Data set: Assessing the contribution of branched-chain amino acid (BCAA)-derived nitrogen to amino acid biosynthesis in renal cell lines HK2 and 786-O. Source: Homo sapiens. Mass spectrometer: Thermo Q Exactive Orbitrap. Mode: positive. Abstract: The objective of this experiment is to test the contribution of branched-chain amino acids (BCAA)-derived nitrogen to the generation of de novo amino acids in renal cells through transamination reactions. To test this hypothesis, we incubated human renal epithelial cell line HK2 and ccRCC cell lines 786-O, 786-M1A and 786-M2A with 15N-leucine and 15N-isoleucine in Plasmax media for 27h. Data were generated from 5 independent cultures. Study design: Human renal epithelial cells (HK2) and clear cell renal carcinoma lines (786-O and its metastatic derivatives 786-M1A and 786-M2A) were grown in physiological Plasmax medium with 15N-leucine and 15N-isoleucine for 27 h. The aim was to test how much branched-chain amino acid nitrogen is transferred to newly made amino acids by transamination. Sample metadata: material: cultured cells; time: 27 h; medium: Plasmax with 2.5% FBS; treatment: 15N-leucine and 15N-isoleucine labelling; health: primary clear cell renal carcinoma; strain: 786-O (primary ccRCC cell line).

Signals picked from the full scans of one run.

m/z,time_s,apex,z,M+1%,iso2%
130.067,641,2.2e5,-,-,-
523.145,641,1.5e5,-,-,-
339.076,641,1.3e5,-,-,-
131.062,641,1.3e5,-,-,-
542.067,643,1.1e6,1,37,-
136.061,643,9.3e5,-,-,-
148.110,643,7.8e5,-,-,-
149.052,643,5.0e5,-,-,-
130.045,643,4.5e5,-,-,-
212.080,643,2.9e5,-,-,-
80.049,643,2.3e5,-,-,-
212.178,643,2.0e5,-,-,-
88.075,644,7.1e5,-,-,-
191.110,644,4.1e5,-,-,-
428.035,644,3.9e5,-,-,-
360.144,644,3.3e5,-,-,-
254.018,644,3.1e5,-,-,-
524.055,644,2.3e5,-,-,-
526.430,644,2.2e5,-,-,-
408.367,644,1.9e5,-,-,-
412.111,644,9.4e4,-,-,-
273.167,644,8.1e4,-,-,-
170.042,645,8.3e5,-,-,-
212.105,645,7.9e5,-,-,-
320.036,645,3.3e5,-,-,-
384.547,645,2.9e5,-,-,-
166.097,645,2.1e5,-,-,-
173.020,645,2.0e5,-,-,-
361.058,645,1.8e5,-,-,-
272.171,647,8.2e5,-,-,-
98.984,647,7.3e5,-,-,-
431.117,647,2.2e5,-,-,-
236.149,647,1.6e5,-,-,-
409.139,647,1.5e5,-,-,-
446.166,647,8.3e4,-,-,-
213.093,648,5.7e5,-,-,-
244.165,648,4.5e5,-,-,-
280.091,648,3.7e5,-,-,-
260.026,648,3.6e5,-,-,-
112.050,648,3.5e5,-,-,-
344.065,648,3.4e5,-,-,-
125.071,648,2.8e5,-,-,-
195.002,648,2.4e5,-,-,-
289.256,648,2.0e5,-,-,-
401.194,648,1.9e5,-,-,-
236.080,648,1.7e5,-,-,-
247.166,648,1.6e5,-,-,-
242.059,648,1.3e5,-,-,-
214.006,648,1.2e5,-,-,-
111.074,648,1.2e5,-,-,-
145.979,648,1.1e5,-,-,-
349.066,648,1.0e5,-,-,-
215.094,649,4.0e5,-,-,-
162.112,649,3.9e5,-,-,-
270.147,649,3.7e5,-,-,-
423.181,649,2.1e5,-,-,-
237.910,649,1.9e5,-,-,-
240.170,649,1.7e5,-,-,-
81.044,649,1.7e5,-,-,-
168.068,649,1.5e5,-,-,-
277.094,649,1.3e5,-,-,-
382.199,649,1.3e5,-,-,-
128.107,649,1.2e5,-,-,-
445.163,650,6.5e5,-,-,-
275.103,650,5.7e5,-,-,-
212.065,650,3.3e5,-,-,-
212.081,650,3.1e5,-,-,-
538.162,650,1.5e5,-,-,-
172.133,650,1.3e5,-,-,-
198.185,652,2.2e5,-,-,-
101.107,652,1.8e5,-,-,-
139.050,652,1.6e5,-,-,-
157.073,652,1.4e5,-,-,-
227.102,652,1.2e5,-,-,-
415.045,652,1.0e5,-,-,-
98.096,652,9.9e4,-,-,-
260.185,652,9.5e4,-,-,-
268.153,652,8.9e4,-,-,-
342.201,653,1.6e5,-,-,-
160.096,653,1.3e5,-,-,-
146.081,653,1.2e5,-,-,-
215.163,653,1.1e5,-,-,-
400.180,653,9.8e4,-,-,-
219.097,654,3.7e5,-,-,-
333.176,654,3.0e5,-,-,-
157.060,654,1.9e5,-,-,-
322.153,654,1.5e5,-,-,-
164.091,654,1.1e5,-,-,-
138.066,654,1.0e5,-,-,-
88.075,655,9.3e5,-,-,-
98.984,655,7.0e5,-,-,-
176.094,655,4.2e5,-,-,-
212.127,655,4.2e5,-,-,-
176.127,655,3.4e5,-,-,-
176.055,655,3.3e5,-,-,-
89.036,655,3.1e5,-,-,-
176.109,655,2.9e5,-,-,-
176.092,655,2.4e5,-,-,-
159.082,655,2.2e5,-,-,-
159.069,655,2.2e5,-,-,-
